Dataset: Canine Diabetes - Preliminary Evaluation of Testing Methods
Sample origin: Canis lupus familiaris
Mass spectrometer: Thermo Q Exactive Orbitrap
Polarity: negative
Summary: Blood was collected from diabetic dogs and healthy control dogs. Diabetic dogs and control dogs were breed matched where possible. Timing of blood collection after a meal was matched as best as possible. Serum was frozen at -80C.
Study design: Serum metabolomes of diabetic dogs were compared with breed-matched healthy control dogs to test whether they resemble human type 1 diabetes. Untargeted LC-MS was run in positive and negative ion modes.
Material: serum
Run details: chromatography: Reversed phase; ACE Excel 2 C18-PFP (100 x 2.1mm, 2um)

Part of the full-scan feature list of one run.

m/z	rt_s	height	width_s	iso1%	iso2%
183.0046	60	7.9e4	2	-	-
185.8453	60	1.2e5	4	-	-
183.8482	60	1.9e5	4	-	-
88.9012	60	8.8e4	3	-	-
201.0264	60	2.0e5	2	13	-
195.8109	60	1.9e5	6	-	-
158.0207	60	1.6e5	2	-	-
135.9710	60	1.2e5	3	-	-
115.0149	61	1.6e5	3	-	-
291.0216	61	1.4e5	2	-	-
190.0721	61	3.4e5	3	10	-
190.9284	61	2.6e5	8	-	-
100.9879	62	1.3e5	5	-	-
225.1244	62	3.4e5	2	11	-
223.1087	62	1.7e5	2	13	-
88.8990	62	9.4e4	2	-	-
155.8742	62	8.9e4	11	-	-
227.1148	62	5.4e5	2	10	-
317.1100	62	3.1e5	2	12	-
156.9754	62	6.1e5	15	-	-
92.9277	62	1.2e5	13	-	-
187.1087	63	1.9e5	2	10	-
256.0073	63	9.0e4	3	-	-
212.0175	63	8.8e4	3	-	-
146.9386	63	1.8e5	8	-	-
298.9168	63	1.4e5	6	-	-
198.9363	63	1.3e5	7	-	-
244.9915	63	1.3e5	3	-	-
84.9903	63	1.3e5	16	-	-
171.0522	63	9.8e4	2	-	-
222.0440	63	8.3e4	6	-	-
99.0084	64	1.3e5	9	-	-
152.9959	64	1.4e5	2	-	-
163.0248	64	4.6e5	5	-	-
154.0622	64	2.3e5	2	-	-
159.0774	64	9.8e4	2	-	-
293.0810	65	1.5e5	3	14	-
178.8840	65	1.2e5	11	-	-
139.0513	65	3.2e5	2	9	-
286.0680	65	1.6e5	2	15	-
234.0255	65	1.4e5	5	-	-
264.9653	65	1.2e5	3	-	-
275.9814	65	9.3e4	4	-	-
118.0509	65	4.9e5	3	-	-
126.0197	65	4.8e5	5	-	-
218.9458	65	3.8e5	12	-	-
115.0037	65	3.7e5	4	3	-
188.0927	65	2.7e5	3	9	-
88.9651	65	1.9e5	7	-	-
247.0933	65	3.1e5	3	-	-
351.0564	65	1.3e5	3	-	-
236.9685	65	2.3e5	3	-	-
172.9405	65	1.8e5	12	-	-
97.0040	65	1.6e5	4	-	-
184.0590	65	1.4e5	3	-	-
125.9907	65	1.2e5	2	-	-
192.9788	65	1.2e5	3	-	-
363.0967	65	9.9e4	2	-	-
259.9862	65	8.5e4	4	29	-
74.0241	65	7.9e4	3	-	-
225.0440	66	4.7e5	2	9	3
273.0745	66	3.5e5	3	-	-
327.0932	66	1.3e5	3	-	-
127.0400	66	1.1e5	3	-	-
96.0088	66	8.8e4	4	-	-
126.9051	66	8.6e4	4	-	-
215.0154	66	5.4e5	2	8	37
262.0017	66	4.6e5	4	-	-
246.0294	66	3.5e5	4	-	-
83.0134	66	3.1e5	36	-	-
148.9545	66	3.0e5	5	-	-
114.0197	66	2.7e5	4	-	-
146.9611	66	2.3e5	13	-	-
118.0146	66	1.7e5	38	-	-
237.0978	66	1.6e5	3	-	-
152.9785	66	1.2e5	11	-	-
222.0076	66	1.1e5	3	27	-
89.0751	66	1.1e5	3	-	-
349.1196	66	1.1e5	3	-	-
131.9986	66	8.4e4	3	-	-
191.0197	66	4.4e5	3	7	-
164.9272	66	3.2e5	11	-	-
420.1931	66	2.1e5	2	18	-
178.0542	66	2.0e5	2	-	-
222.9357	66	1.5e5	11	-	-
251.9731	66	1.3e5	2	-	-
275.0712	66	1.3e5	3	-	-
170.8708	66	1.2e5	2	-	-
176.0564	66	1.2e5	3	-	-
491.2665	66	1.1e5	2	24	-
199.0191	66	1.1e5	3	-	-
270.0096	66	1.1e5	4	-	-
88.8991	66	1.1e5	2	-	-
82.9537	66	1.0e5	3	-	-
166.9243	66	1.0e5	11	-	-
158.8467	66	9.9e4	4	-	-
241.9441	66	8.7e4	1	-	-
172.8678	66	7.8e4	2	-	-
166.8331	66	7.8e4	3	-	-
72.9925	66	6.2e5	55	-	-
242.9433	66	1.8e5	9	-	-
79.9565	66	1.2e5	3	-	-
172.0616	66	1.0e5	3	-	-
157.0253	66	9.6e4	3	-	-
208.9170	66	7.9e4	12	-	-
164.8360	66	4.6e5	4	-	-
164.9473	66	1.0e5	11	-	-
240.9277	66	9.3e4	11	-	-
204.9796	67	1.4e5	11	-	-
189.0041	67	8.1e4	5	-	-
181.0175	67	4.3e5	2	8	-
180.9732	67	1.9e5	12	-	-
152.9861	67	1.7e5	2	-	-
114.0560	67	1.5e5	4	-	-
134.8653	67	1.0e5	6	-	-
168.9812	67	9.7e4	3	-	-
299.0986	67	8.4e4	2	-	-
351.0905	67	8.2e4	2	-	-
250.9863	67	4.5e5	2	9	9
151.0069	67	3.7e5	2	-	-
239.0771	67	2.1e5	2	13	-
193.0174	67	2.5e5	2	-	-
293.0487	67	1.7e5	3	10	-
255.0097	67	1.5e5	2	-	-
163.0611	67	1.4e5	7	-	-
328.9637	67	9.1e4	2	-	-
178.9907	67	8.6e4	3	-	-
248.9927	68	3.2e5	2	10	-
233.0276	68	3.2e5	2	11	-
292.9827	68	1.1e5	2	-	-
275.0382	68	1.1e5	3	-	-
174.0770	68	8.3e4	3	-	-
215.1035	68	4.3e5	3	11	-
247.0628	68	3.2e5	2	13	-
75.0082	68	2.6e5	3	-	-
176.9935	68	2.6e5	3	-	-
100.9879	68	1.5e5	7	-	-
246.0665	68	8.4e4	2	-	-
145.0618	68	6.4e5	3	8	-
231.0120	68	5.5e5	2	-	-
261.0591	68	2.2e5	2	14	-
248.9604	68	1.4e5	2	-	-
146.9386	69	1.1e5	2	-	-
198.9362	69	8.4e4	2	-	-
203.0672	69	2.4e5	3	10	-
217.0522	70	1.8e5	1	-	-
155.0098	70	3.7e5	3	6	-
111.0199	70	1.6e5	3	-	-
231.0486	70	1.2e5	1	-	-
89.0755	70	8.9e4	2	-	-
174.0883	70	8.6e4	2	-	-
236.0597	70	1.9e5	2	-	-
100.9877	70	1.7e5	6	-	-
161.0090	70	1.5e5	4	-	-
235.0390	70	4.8e5	3	10	-
115.0400	70	3.3e5	15	-	-
71.0131	70	2.6e5	2	-	-
178.0178	70	1.4e5	2	-	-
147.0856	70	9.7e4	2	-	-
252.0182	70	8.0e4	1	-	-
368.1195	71	2.3e5	1	-	-
188.0563	71	9.8e4	1	-	-
313.0514	71	9.1e4	1	-	-
173.0929	71	8.0e4	1	-	-
89.0955	71	7.9e4	1	-	-
188.0928	71	2.3e5	2	-	-
74.0241	71	1.2e5	3	-	-
202.9778	71	1.2e5	5	-	-
188.9490	71	2.6e5	6	-	-
269.0252	71	1.9e5	5	-	-
270.9438	71	8.5e4	1	-	-
307.0345	71	4.5e5	4	8	-
375.0219	71	1.2e5	5	-	-
203.0425	71	9.7e4	2	-	-
178.9202	71	9.3e4	2	-	-
208.9537	71	8.6e4	4	-	-
129.0167	72	5.7e5	5	-	-
262.9719	72	4.6e5	5	-	-
306.9616	72	2.5e5	6	-	-
268.9777	72	1.2e5	4	-	-
330.9956	72	1.5e5	4	-	-
228.0488	72	1.2e5	2	-	-
169.0176	72	5.3e5	3	-	-
146.0458	72	4.7e5	3	-	-
208.9735	72	2.5e5	5	-	-
278.9805	72	1.5e5	5	-	-
128.0353	72	1.4e5	4	-	-
124.0074	72	1.2e5	2	-	-
208.9831	72	9.7e4	4	-	-
269.0876	72	6.8e5	4	12	-
232.9749	72	3.8e5	6	-	-
148.9799	72	2.9e5	5	-	-
251.0771	72	2.6e5	4	-	-
178.9940	72	2.6e5	5	-	-
306.9981	72	2.5e5	5	-	-
98.0244	72	1.7e5	62	-	-
224.9991	72	1.3e5	6	-	-
267.0721	72	1.1e5	5	-	-
350.9518	72	1.0e5	1	-	-
210.0440	73	3.8e5	2	-	-
